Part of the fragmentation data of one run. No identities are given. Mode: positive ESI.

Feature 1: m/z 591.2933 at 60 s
• 86.0977 / 6
• 110.0702 / 22
• 129.1027 / 14
• 136.0762 / 8
• 148.0613 / 8
• 157.0944 / 5
• 178.1332 / 22
• 187.1032 / 6
• 223.1552 / 26
• 224.1566 / 6
• 239.1491 / 5
• 242.1529 / 5
• 244.1281 / 19
• 251.1493 / 15
• 332.1461 / 35
• 333.1542 / 9
• 361.1937 / 5
• 474.2522 / 12
• 474.7599 / 6
• 517.7666 / 5
• 518.2675 / 7
• 591.2937 / 100

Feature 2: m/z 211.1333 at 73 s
• 81.0309 / 6
• 84.0776 / 11
• 86.0988 / 15
• 99.0624 / 10
• 110.0704 / 6
• 112.0876 / 33
• 113.0695 / 7
• 114.0527 / 9
• 115.0972 / 10
• 120.0790 / 100
• 121.0864 / 12
• 128.0802 / 6
• 135.0894 / 7
• 138.1291 / 10
• 139.0971 / 7
• 141.1022 / 10
• 157.1075 / 34
• 166.0873 / 12
• 169.1205 / 8
• 171.1118 / 13
• 180.0602 / 7
• 183.1502 / 8

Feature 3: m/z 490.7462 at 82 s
• 84.0800 / 4
• 110.0704 / 12
• 116.0695 / 12
• 129.1017 / 9
• 229.1542 / 4
• 244.1294 / 6
• 245.1304 / 5
• 261.1231 / 4
• 341.1836 / 3
• 360.6879 / 100
• 361.1891 / 42
• 361.6898 / 9
• 488.2468 / 3

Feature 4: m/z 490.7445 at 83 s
• 110.0705 / 14
• 116.0696 / 15
• 129.1020 / 11
• 176.1177 / 3
• 217.1337 / 3
• 229.1537 / 5
• 244.1285 / 6
• 261.1218 / 3
• 360.6865 / 100
• 361.1882 / 42
• 361.6909 / 10

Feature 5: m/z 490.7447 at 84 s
• 84.0803 / 4
• 110.0706 / 9
• 116.0696 / 14
• 129.1010 / 8
• 229.1541 / 4
• 244.1270 / 4
• 245.1276 / 4
• 261.1236 / 4
• 360.6872 / 100
• 361.1889 / 40
• 361.6913 / 10
• 488.2520 / 3

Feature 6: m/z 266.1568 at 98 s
• 84.0811 / 3
• 110.0699 / 7
• 120.0799 / 69
• 121.0846 / 9
• 165.1033 / 5
• 166.0853 / 100
• 167.0921 / 8
• 183.1400 / 3
• 197.1289 / 6
• 219.1428 / 4
• 221.1670 / 4
• 231.1319 / 6
• 248.1247 / 4
• 257.1052 / 5
• 266.1534 / 8

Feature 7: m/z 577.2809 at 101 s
• 84.0799 / 8
• 120.0798 / 30
• 126.0531 / 9
• 129.1003 / 15
• 188.0696 / 9
• 205.0962 / 8
• 212.1398 / 11
• 216.0984 / 12
• 217.1335 / 26
• 226.1183 / 15
• 234.1108 / 8
• 245.1267 / 46
• 246.1306 / 6
• 276.1369 / 49
• 302.1490 / 47
• 303.1539 / 8
• 331.1596 / 44
• 332.1643 / 7
• 428.2143 / 45
• 470.2376 / 7
• 575.2806 / 100
• 577.2817 / 98

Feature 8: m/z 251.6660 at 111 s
• 84.0427 / 6
• 84.0784 / 47
• 86.0955 / 100
• 110.0715 / 20
• 120.0817 / 28
• 129.1003 / 88
• 130.1031 / 15
• 146.0862 / 9
• 147.1161 / 9
• 148.0590 / 17
• 149.0229 / 7
• 156.0709 / 6
• 179.0749 / 8
• 192.1139 / 7
• 197.1658 / 13
• 214.1924 / 7
• 215.1403 / 8
• 230.1127 / 9
• 231.0800 / 6
• 238.1365 / 16
• 242.1934 / 8
• 250.1591 / 7

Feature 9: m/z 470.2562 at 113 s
• 86.0945 / 3
• 123.0886 / 6
• 130.0479 / 8
• 139.0859 / 3
• 147.0760 / 11
• 151.0834 / 4
• 153.1376 / 7
• 171.0966 / 3
• 181.1322 / 36
• 182.1341 / 3
• 199.0878 / 13
• 209.1271 / 10
• 227.0848 / 13
• 229.1570 / 3
• 244.1286 / 100
• 245.1321 / 12
• 452.2481 / 5

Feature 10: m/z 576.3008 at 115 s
• 101.0705 / 10
• 110.0708 / 27
• 120.0804 / 12
• 155.0925 / 24
• 207.1252 / 7
• 213.1230 / 7
• 217.1187 / 36
• 235.1192 / 23
• 245.1291 / 14
• 249.0972 / 10
• 266.1246 / 26
• 314.1707 / 100
• 315.1744 / 17
• 331.1611 / 16
• 363.1765 / 15
• 405.7218 / 8
• 419.7193 / 30
• 420.2216 / 15
• 428.2137 / 15
• 468.2444 / 12
• 573.3106 / 7
• 576.2989 / 52

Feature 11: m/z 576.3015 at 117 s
• 101.0705 / 8
• 110.0711 / 24
• 120.0800 / 10
• 155.0923 / 25
• 207.1243 / 9
• 217.1194 / 36
• 235.1185 / 17
• 245.1277 / 8
• 249.0961 / 7
• 266.1255 / 31
• 314.1707 / 100
• 315.1736 / 16
• 331.1613 / 14
• 363.1772 / 19
• 405.7209 / 6
• 419.7195 / 29
• 420.2215 / 14
• 428.2148 / 16
• 468.2462 / 12
• 468.7459 / 7
• 573.3156 / 8
• 576.3002 / 50

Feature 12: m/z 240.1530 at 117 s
• 84.0767 / 7
• 86.0962 / 100
• 110.0704 / 83
• 111.0734 / 20
• 128.1046 / 11
• 129.1004 / 8
• 138.0706 / 6
• 144.0793 / 6
• 156.0774 / 7
• 161.1131 / 6
• 166.0620 / 29
• 167.0903 / 6
• 178.1334 / 20
• 190.1305 / 13
• 197.1303 / 15
• 207.1676 / 6
• 217.1473 / 10
• 223.1567 / 14
• 229.1530 / 6
• 234.1256 / 11
• 235.0962 / 6
• 235.1228 / 16

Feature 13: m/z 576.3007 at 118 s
• 110.0704 / 30
• 120.0811 / 10
• 155.0923 / 21
• 207.1246 / 8
• 217.1198 / 31
• 235.1188 / 16
• 245.1291 / 14
• 249.0988 / 10
• 259.1340 / 6
• 266.1254 / 27
• 314.1712 / 100
• 315.1733 / 14
• 331.1596 / 12
• 363.1786 / 15
• 405.7245 / 7
• 419.7205 / 24
• 420.2210 / 17
• 428.2138 / 14
• 468.2465 / 15
• 468.7481 / 8
• 573.3112 / 7
• 576.2997 / 53

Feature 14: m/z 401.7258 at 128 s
• 84.0799 / 27
• 101.0702 / 3
• 129.1017 / 13
• 130.0493 / 10
• 136.0748 / 18
• 147.0757 / 31
• 181.1325 / 5
• 182.1282 / 3
• 183.1484 / 5
• 200.1382 / 4
• 227.1025 / 16
• 233.1280 / 6
• 244.1286 / 100
• 245.1320 / 13
• 261.1224 / 9
• 266.1701 / 3
• 271.2115 / 4
• 281.1976 / 7
• 282.1815 / 4
• 299.2069 / 24
• 300.2089 / 3
• 396.2582 / 11

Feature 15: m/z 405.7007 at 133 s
• 84.0418 / 5
• 84.0785 / 6
• 86.0937 / 5
• 91.0516 / 8
• 101.0674 / 4
• 119.0456 / 9
• 120.0774 / 7
• 129.0982 / 13
• 130.0462 / 6
• 136.0719 / 100
• 137.0750 / 10
• 147.0402 / 13
• 147.0724 / 12
• 181.0922 / 15
• 227.0977 / 4
• 240.1287 / 4
• 244.1230 / 49
• 245.1247 / 7
• 292.1217 / 6
• 388.6747 / 4
• 391.1878 / 9
• 405.7011 / 5

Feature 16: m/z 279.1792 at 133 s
• 84.0390 / 8
• 84.0784 / 41
• 86.0943 / 29
• 116.0674 / 100
• 117.0676 / 6
• 120.0765 / 18
• 129.0984 / 66
• 136.0697 / 5
• 139.0827 / 4
• 165.0980 / 11
• 197.1599 / 5
• 208.1545 / 8
• 210.1509 / 6
• 212.1324 / 8
• 213.1570 / 4
• 230.1451 / 30
• 231.1492 / 5
• 233.1547 / 4
• 238.1430 / 4
• 256.1590 / 7
• 261.1553 / 6
• 270.1757 / 5

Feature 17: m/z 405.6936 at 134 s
• 84.0406 / 6
• 84.0766 / 13
• 86.0925 / 11
• 91.0498 / 14
• 110.0668 / 5
• 119.0433 / 11
• 120.0751 / 17
• 129.0957 / 19
• 130.0426 / 7
• 136.0697 / 100
• 137.0723 / 10
• 147.0373 / 8
• 147.0690 / 11
• 180.0689 / 4
• 181.0881 / 10
• 227.0927 / 4
• 233.1557 / 9
• 239.1393 / 4
• 244.1185 / 35
• 245.1218 / 6
• 292.1163 / 5
• 391.1793 / 6

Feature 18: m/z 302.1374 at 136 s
• 84.0366 / 55
• 84.0745 / 28
• 86.0897 / 100
• 110.0627 / 12
• 116.0615 / 20
• 120.0713 / 13
• 127.1128 / 20
• 129.0916 / 19
• 130.0396 / 47
• 136.0646 / 55
• 147.0650 / 22
• 159.0795 / 14
• 169.1206 / 29
• 183.0982 / 23
• 187.0933 / 16
• 197.1133 / 72
• 215.1089 / 14
• 227.0840 / 40
• 233.1117 / 31
• 244.1113 / 50
• 261.1029 / 24
• 287.1188 / 12

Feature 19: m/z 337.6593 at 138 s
• 84.0343 / 10
• 84.0704 / 5
• 115.0739 / 4
• 116.0569 / 10
• 120.0670 / 3
• 129.0871 / 5
• 130.0349 / 19
• 136.0598 / 21
• 143.1016 / 76
• 144.1051 / 6
• 147.0596 / 24
• 171.0930 / 15
• 227.0775 / 12
• 233.1028 / 19
• 244.1022 / 100
• 245.1062 / 10
• 261.0937 / 15
• 268.1350 / 5

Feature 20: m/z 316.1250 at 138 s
• 84.0333 / 4
• 86.0851 / 6
• 104.0389 / 20
• 112.0723 / 12
• 129.0854 / 6
• 157.0876 / 4
• 183.1008 / 10
• 183.1253 / 5
• 188.0702 / 23
• 195.0511 / 5
• 197.1033 / 4
• 200.1250 / 14
• 201.0972 / 14
• 202.0656 / 6
• 213.0597 / 10
• 227.0841 / 7
• 229.1255 / 39
• 230.1289 / 4
• 255.0765 / 6
• 272.1005 / 100
• 273.1028 / 12
• 292.1258 / 4

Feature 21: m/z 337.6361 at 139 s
• 84.0328 / 8
• 130.0332 / 20
• 136.0579 / 14
• 143.0993 / 78
• 144.1024 / 5
• 147.0574 / 21
• 171.0909 / 16
• 227.0735 / 12
• 233.0982 / 20
• 234.1022 / 3
• 244.0978 / 100
• 245.1010 / 10
• 261.0898 / 16
• 268.1311 / 4

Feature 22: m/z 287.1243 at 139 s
• 112.0722 / 15
• 113.0560 / 5
• 116.0551 / 100
• 117.0581 / 5
• 120.0649 / 13
• 127.0697 / 12
• 142.0792 / 35
• 155.0611 / 8
• 156.0753 / 5
• 157.0883 / 5
• 169.0866 / 13
• 186.1111 / 20
• 197.0784 / 6
• 214.1023 / 64
• 215.1049 / 5

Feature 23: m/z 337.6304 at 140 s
• 84.0319 / 7
• 130.0306 / 16
• 136.0554 / 10
• 143.0968 / 70
• 144.0997 / 5
• 147.0549 / 21
• 171.0876 / 17
• 227.0693 / 11
• 233.0954 / 20
• 244.0940 / 100
• 245.0973 / 9
• 261.0862 / 15
• 268.1266 / 4

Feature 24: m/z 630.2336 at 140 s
• 84.0682 / 3
• 120.0630 / 8
• 129.0831 / 21
• 130.0306 / 7
• 147.0550 / 20
• 215.1081 / 3
• 222.0912 / 4
• 227.0715 / 5
• 240.0994 / 7
• 241.1005 / 2
• 244.0940 / 66
• 245.0971 / 8
• 304.1220 / 3
• 309.1477 / 3
• 359.1566 / 2
• 369.1387 / 7
• 385.1906 / 2
• 387.1474 / 4
• 391.1410 / 8
• 484.1848 / 2
• 627.2789 / 3
• 630.2342 / 100

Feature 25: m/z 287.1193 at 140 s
• 112.0697 / 14
• 113.0557 / 6
• 116.0533 / 100
• 117.0563 / 3
• 120.0637 / 15
• 127.0681 / 14
• 142.0763 / 37
• 155.0603 / 8
• 156.0715 / 4
• 157.0861 / 4
• 169.0835 / 10
• 186.1085 / 22
• 197.0741 / 9
• 214.0997 / 67
• 215.1023 / 7
• 217.1005 / 3

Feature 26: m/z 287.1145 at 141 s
• 84.0307 / 5
• 86.0815 / 8
• 110.0530 / 4
• 112.0676 / 13
• 113.0528 / 3
• 116.0513 / 100
• 117.0544 / 9
• 120.0605 / 17
• 127.0659 / 11
• 142.0741 / 29
• 155.0566 / 10
• 156.0679 / 7
• 169.0807 / 10
• 186.1055 / 25
• 197.0716 / 7
• 214.0952 / 67
• 215.0959 / 6
• 217.0983 / 5

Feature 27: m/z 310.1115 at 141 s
• 84.0285 / 3
• 84.0652 / 19
• 104.0336 / 85
• 105.0367 / 4
• 116.0491 / 6
• 120.0588 / 20
• 129.0784 / 12
• 130.0625 / 11
• 147.0856 / 18
• 217.0946 / 16
• 226.1147 / 8
• 238.0878 / 3
• 244.1219 / 100
• 245.0883 / 12
• 245.1216 / 10
• 286.1147 / 10
• 310.1121 / 3

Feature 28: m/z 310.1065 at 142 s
• 84.0640 / 16
• 104.0319 / 82
• 105.0353 / 3
• 106.0279 / 5
• 116.0475 / 7
• 120.0569 / 19
• 129.0763 / 10
• 130.0613 / 9
• 147.0843 / 18
• 199.0775 / 5
• 217.0918 / 16
• 226.1109 / 8
• 244.1176 / 100
• 245.0846 / 13
• 245.1158 / 11
• 286.1104 / 8

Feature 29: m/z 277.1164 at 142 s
• 84.0272 / 29
• 84.0637 / 9
• 86.0791 / 100
• 87.0826 / 5
• 98.0399 / 6
• 102.0350 / 4
• 115.0631 / 6
• 120.0561 / 9
• 129.0758 / 7
• 130.0238 / 30
• 147.0482 / 11
• 166.0527 / 6
• 169.1016 / 10
• 183.1134 / 23
• 197.0915 / 8
• 197.1271 / 4
• 211.1025 / 50
• 212.1031 / 5
• 215.0972 / 5
• 227.0581 / 16
• 244.0817 / 35
• 245.0862 / 5

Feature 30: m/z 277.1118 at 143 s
• 84.0261 / 25
• 84.0619 / 6
• 86.0777 / 100
• 87.0803 / 4
• 101.0497 / 4
• 116.0458 / 3
• 120.0565 / 9
• 129.0748 / 5
• 130.0217 / 22
• 136.0463 / 9
• 147.0455 / 10
• 166.0515 / 12
• 169.0979 / 11
• 183.1109 / 18
• 190.0978 / 5
• 197.0867 / 7
• 211.0988 / 42
• 212.1015 / 9
• 227.0541 / 11
• 244.0776 / 33
• 245.0796 / 5

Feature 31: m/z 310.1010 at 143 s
• 84.0626 / 18
• 86.0769 / 6
• 104.0301 / 92
• 105.0348 / 4
• 106.0256 / 5
• 116.0455 / 19
• 120.0539 / 19
• 129.0745 / 10
• 130.0587 / 8
• 147.0811 / 15
• 151.0547 / 3
• 217.0880 / 9
• 226.1061 / 7
• 238.0799 / 7
• 244.1132 / 100
• 245.0806 / 11
• 245.0940 / 12
• 251.0701 / 6
• 279.0567 / 5
• 286.1048 / 10

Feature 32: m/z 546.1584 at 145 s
• 116.0414 / 22
• 136.0417 / 30
• 137.0450 / 3
• 143.0824 / 14
• 171.0710 / 6
• 215.0861 / 3
• 233.0709 / 55
• 234.0734 / 9
• 261.0592 / 82
• 262.0609 / 12
• 268.0998 / 15
• 279.0644 / 12
• 376.0945 / 100
• 377.0976 / 21
• 403.1361 / 5
• 431.1223 / 6
• 546.1580 / 4

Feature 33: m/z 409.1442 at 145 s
• 83.0391 / 19
• 86.0749 / 16
• 139.0883 / 72
• 140.0915 / 6
• 153.0642 / 7
• 167.0762 / 41
• 168.0792 / 4
• 169.0926 / 3
• 195.0642 / 100
• 196.0673 / 9
• 197.0793 / 4
• 199.1317 / 14
• 215.0865 / 28
• 227.1188 / 5
• 292.0943 / 3
• 298.1030 / 6

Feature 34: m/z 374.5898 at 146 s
• 84.0219 / 7
• 84.0582 / 7
• 102.0275 / 8
• 104.0250 / 9
• 120.0488 / 7
• 122.0274 / 4
• 129.0679 / 9
• 130.0518 / 6
• 147.0738 / 14
• 167.0375 / 62
• 168.0399 / 6
• 185.0433 / 32
• 215.0273 / 9
• 217.0765 / 17
• 226.0950 / 8
• 233.0337 / 40
• 234.0358 / 4
• 243.0162 / 4
• 244.1015 / 100
• 245.0812 / 12
• 261.0218 / 4
• 340.0429 / 3

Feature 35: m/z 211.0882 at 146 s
• 86.0727 / 10
• 98.0335 / 4
• 114.0607 / 3
• 127.0517 / 1
• 138.0905 / 5
• 153.0238 / 2
• 154.0320 / 11
• 155.0362 / 2
• 155.1125 / 2
• 183.1000 / 10
• 184.1051 / 1
• 194.0687 / 1
• 195.0404 / 2
• 211.0883 / 100

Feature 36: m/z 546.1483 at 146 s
• 86.0731 / 6
• 116.0396 / 19
• 136.0392 / 37
• 137.0420 / 5
• 143.0795 / 13
• 171.0672 / 7
• 183.1008 / 8
• 211.0879 / 7
• 215.0826 / 10
• 233.0668 / 53
• 234.0699 / 7
• 261.0543 / 85
• 262.0569 / 12
• 268.0952 / 16
• 279.0597 / 12
• 286.1004 / 31
• 287.1028 / 4
• 376.0877 / 100
• 377.0904 / 22
• 403.1273 / 5
• 431.1152 / 7
• 546.1475 / 5

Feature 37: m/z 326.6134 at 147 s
• 84.0201 / 8
• 86.0720 / 38
• 115.0531 / 3
• 130.0127 / 15
• 147.0349 / 24
• 169.0860 / 24
• 183.0975 / 4
• 185.1127 / 46
• 186.1151 / 4
• 191.0927 / 4
• 197.0727 / 17
• 211.0847 / 5
• 213.0999 / 20
• 227.0385 / 16
• 244.0607 / 100
• 245.0639 / 10
• 310.1257 / 13

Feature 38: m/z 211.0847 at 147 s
• 86.0715 / 11
• 98.0310 / 5
• 111.9938 / 1
• 114.0591 / 4
• 127.0521 / 1
• 137.0293 / 1
• 138.0658 / 1
• 138.0878 / 6
• 153.0213 / 2
• 154.0299 / 13
• 155.0377 / 1
• 155.1097 / 4
• 183.0974 / 11
• 184.0996 / 1
• 194.0612 / 1
• 195.0356 / 2
• 211.0845 / 100

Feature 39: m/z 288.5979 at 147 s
• 83.0375 / 4
• 86.0717 / 24
• 95.0342 / 3
• 110.0398 / 100
• 111.0417 / 5
• 116.0374 / 71
• 117.0402 / 4
• 138.0264 / 4
• 161.0634 / 3
• 178.0834 / 26
• 223.0927 / 40
• 224.0952 / 4
• 251.0794 / 42
• 252.0823 / 6

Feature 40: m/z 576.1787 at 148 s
• 86.0702 / 5
• 110.0379 / 58
• 116.0353 / 16
• 138.0251 / 6
• 178.0809 / 50
• 179.0841 / 6
• 183.0945 / 41
• 184.0969 / 5
• 206.0674 / 6
• 211.0812 / 39
• 212.0844 / 4
• 223.0889 / 60
• 224.0911 / 8
• 229.0861 / 8
• 251.0754 / 68
• 252.0777 / 8
• 326.1104 / 68
• 327.1128 / 12
• 439.1611 / 6
• 461.1504 / 24
• 462.1526 / 6
• 576.1794 / 100

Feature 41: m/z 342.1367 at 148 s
• 86.0701 / 14
• 183.0950 / 14
• 199.1211 / 4
• 211.0820 / 13
• 229.0865 / 100
• 230.0898 / 9
• 342.1364 / 19

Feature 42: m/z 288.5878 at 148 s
• 83.0337 / 4
• 86.0688 / 24
• 93.0153 / 3
• 95.0299 / 4
• 110.0361 / 100
• 111.0388 / 5
• 116.0335 / 68
• 117.0359 / 4
• 138.0222 / 4
• 178.0776 / 26
• 223.0850 / 36
• 224.0878 / 5
• 251.0711 / 44
• 252.0734 / 5

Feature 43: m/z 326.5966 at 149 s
• 84.0162 / 7
• 86.0674 / 41
• 115.0479 / 3
• 116.0316 / 4
• 128.0637 / 15
• 130.0060 / 14
• 147.0269 / 22
• 169.0769 / 22
• 183.0876 / 4
• 185.0652 / 3
• 185.1032 / 44
• 186.1059 / 4
• 191.0823 / 5
• 197.0627 / 15
• 211.0738 / 4
• 213.0529 / 5
• 213.0885 / 18
• 217.0481 / 3
• 227.0273 / 16
• 244.0479 / 100
• 245.0495 / 10
• 310.1106 / 14

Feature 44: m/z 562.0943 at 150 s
• 104.0158 / 12
• 130.0401 / 9
• 175.0466 / 6
• 185.0268 / 10
• 203.0310 / 7
• 229.0746 / 100
• 230.0773 / 12
• 316.0221 / 8
• 360.0688 / 14
• 361.0720 / 3
• 562.0921 / 4

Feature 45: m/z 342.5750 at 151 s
• 86.0645 / 66
• 112.0452 / 14
• 120.0363 / 11
• 127.0392 / 12
• 133.0110 / 8
• 142.0449 / 30
• 155.0232 / 10
• 156.0386 / 16
• 169.0464 / 25
• 183.0836 / 9
• 185.0972 / 20
• 186.0676 / 17
• 197.0287 / 9
• 199.1078 / 10
• 213.0080 / 24
• 213.0810 / 14
• 214.0514 / 30
• 215.0590 / 24
• 229.0705 / 100
• 230.0292 / 25
• 243.0453 / 50
• 311.0696 / 11

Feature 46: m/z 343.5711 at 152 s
• 86.0626 / 11
• 112.0434 / 21
• 113.0256 / 4
• 120.0340 / 11
• 127.0374 / 16
• 142.0428 / 35
• 155.0217 / 13
• 156.0345 / 18
• 157.0470 / 7
• 169.0437 / 29
• 183.0787 / 6
• 185.0936 / 4
• 186.0629 / 21
• 197.0270 / 12
• 213.0058 / 4
• 214.0477 / 47
• 215.0523 / 8
• 217.0501 / 7
• 229.0668 / 100
• 230.0695 / 11
• 243.0399 / 7
• 311.0642 / 11

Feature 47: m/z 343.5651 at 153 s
• 86.0618 / 8
• 112.0413 / 15
• 120.0323 / 9
• 127.0350 / 9
• 142.0401 / 31
• 155.0190 / 8
• 156.0320 / 19
• 157.0437 / 6
• 169.0402 / 18
• 183.0752 / 5
• 185.0904 / 6
• 186.0596 / 15
• 197.0244 / 10
• 213.0744 / 3
• 214.0438 / 36
• 215.0475 / 4
• 216.0468 / 5
• 217.0469 / 5
• 229.0628 / 100
• 230.0661 / 11
• 243.0368 / 4
• 311.0580 / 10

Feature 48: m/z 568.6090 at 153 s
• 84.0464 / 3
• 86.0614 / 5
• 115.0399 / 5
• 129.0501 / 8
• 133.0066 / 4
• 198.0447 / 7
• 213.0011 / 9
• 226.0278 / 22
• 230.0213 / 100
• 231.0233 / 11
• 329.0504 / 3
• 339.0663 / 8
• 468.0583 / 6

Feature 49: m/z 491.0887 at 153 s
• 120.0325 / 7
• 136.0208 / 28
• 154.0110 / 3
• 217.0474 / 4
• 229.0629 / 100
• 230.0655 / 12
• 235.0493 / 11
• 245.0302 / 26
• 246.0335 / 5
• 263.0331 / 6
• 344.0422 / 4

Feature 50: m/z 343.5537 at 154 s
• 86.0583 / 15
• 112.0380 / 17
• 116.0190 / 9
• 120.0278 / 13
• 127.0308 / 15
• 132.0426 / 5
• 142.0357 / 31
• 142.0578 / 5
• 155.0143 / 15
• 156.0248 / 11
• 157.0405 / 6
• 169.0350 / 30
• 183.0708 / 8
• 185.0846 / 5
• 186.0538 / 19
• 197.0172 / 16
• 214.0367 / 39
• 215.0388 / 5
• 217.0373 / 7
• 229.0551 / 100
• 230.0571 / 10
• 311.0462 / 11

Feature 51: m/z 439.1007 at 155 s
• 86.0585 / 40
• 98.0167 / 7
• 116.0197 / 23
• 125.9997 / 4
• 183.0695 / 61
• 184.0724 / 6
• 211.0524 / 100
• 212.0546 / 10
• 229.0549 / 37
• 230.0575 / 5
• 296.1054 / 4
• 324.0876 / 56
• 325.0905 / 9
• 326.0660 / 39
• 327.0683 / 5
• 439.1010 / 72

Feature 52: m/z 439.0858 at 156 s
• 86.0555 / 31
• 98.0135 / 4
• 116.0154 / 17
• 183.0631 / 44
• 184.0656 / 5
• 211.0451 / 100
• 212.0472 / 11
• 213.0591 / 3
• 229.0471 / 38
• 230.0502 / 4
• 296.0951 / 4
• 324.0764 / 54
• 325.0796 / 9
• 326.0548 / 34
• 327.0572 / 5
• 439.0857 / 66

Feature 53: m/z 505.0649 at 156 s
• 86.0557 / 9
• 136.0116 / 24
• 229.0474 / 100
• 230.0060 / 8
• 230.0495 / 11
• 249.0430 / 11
• 277.0253 / 3

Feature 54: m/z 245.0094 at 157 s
• 98.0125 / 18
• 103.0031 / 3
• 120.0218 / 58
• 121.0246 / 2
• 137.0041 / 3
• 148.0043 / 2
• 152.9911 / 4
• 153.9982 / 38
• 155.0013 / 3
• 172.0294 / 4
• 200.0085 / 2
• 217.0286 / 7
• 245.0089 / 100

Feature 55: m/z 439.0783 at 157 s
• 86.0542 / 39
• 98.0117 / 5
• 116.0137 / 20
• 183.0599 / 51
• 184.0622 / 6
• 211.0417 / 100
• 212.0444 / 9
• 213.0551 / 9
• 229.0434 / 45
• 230.0467 / 5
• 296.0909 / 4
• 324.0709 / 53
• 325.0747 / 9
• 326.0494 / 38
• 327.0539 / 5
• 439.0789 / 69

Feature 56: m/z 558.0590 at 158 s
• 171.0658 / 4
• 199.0478 / 3
• 263.0120 / 27
• 264.0143 / 4
• 360.0178 / 100
• 361.0208 / 22

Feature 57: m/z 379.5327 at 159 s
• 84.0048 / 28
• 102.0075 / 50
• 118.0312 / 100
• 120.0251 / 56
• 141.0361 / 16
• 143.0513 / 63
• 169.0185 / 17
• 171.0332 / 52
• 183.0291 / 19
• 194.0325 / 10
• 199.0155 / 26
• 217.0334 / 94
• 218.0359 / 17
• 219.0478 / 11
• 226.9970 / 58
• 229.0124 / 38
• 245.0153 / 88
• 247.0154 / 11
• 268.0413 / 52
• 326.0203 / 17
• 342.0239 / 10
• 344.0239 / 86

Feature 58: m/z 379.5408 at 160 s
• 84.0063 / 19
• 86.0580 / 15
• 102.0092 / 52
• 118.0339 / 100
• 120.0267 / 49
• 141.0393 / 14
• 143.0544 / 73
• 169.0215 / 13
• 169.0587 / 16
• 171.0378 / 57
• 183.0306 / 25
• 194.0378 / 11
• 199.0215 / 34
• 217.0373 / 92
• 227.0036 / 56
• 229.0171 / 36
• 245.0205 / 77
• 246.0239 / 12
• 247.0210 / 13
• 268.0476 / 56
• 326.0273 / 16
• 344.0309 / 72

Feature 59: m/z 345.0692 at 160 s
• 86.0581 / 27
• 110.0219 / 100
• 111.0229 / 5
• 116.0187 / 50
• 117.0190 / 4
• 138.0045 / 8
• 165.9878 / 9
• 178.0551 / 34
• 183.0692 / 7
• 206.0365 / 4
• 211.0526 / 5
• 217.0540 / 6
• 223.0573 / 53
• 224.0592 / 7
• 229.0532 / 61
• 230.0559 / 8
• 234.0220 / 6
• 244.0225 / 4
• 251.0387 / 81
• 252.0420 / 9
• 319.0748 / 3
• 330.0470 / 7

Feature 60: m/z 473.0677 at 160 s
• 86.0580 / 4
• 120.0275 / 7
• 183.0690 / 3
• 217.0376 / 16
• 229.0539 / 100
• 230.0567 / 10
• 245.0203 / 12
• 376.0575 / 8
• 473.0671 / 6

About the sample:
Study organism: Escherichia coli
Instrument: maXis 4G
Preparation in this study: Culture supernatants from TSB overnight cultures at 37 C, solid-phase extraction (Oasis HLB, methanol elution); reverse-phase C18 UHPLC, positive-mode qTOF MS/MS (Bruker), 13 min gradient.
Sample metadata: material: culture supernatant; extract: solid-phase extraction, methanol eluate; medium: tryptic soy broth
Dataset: AMG Bloom Attack
Accession: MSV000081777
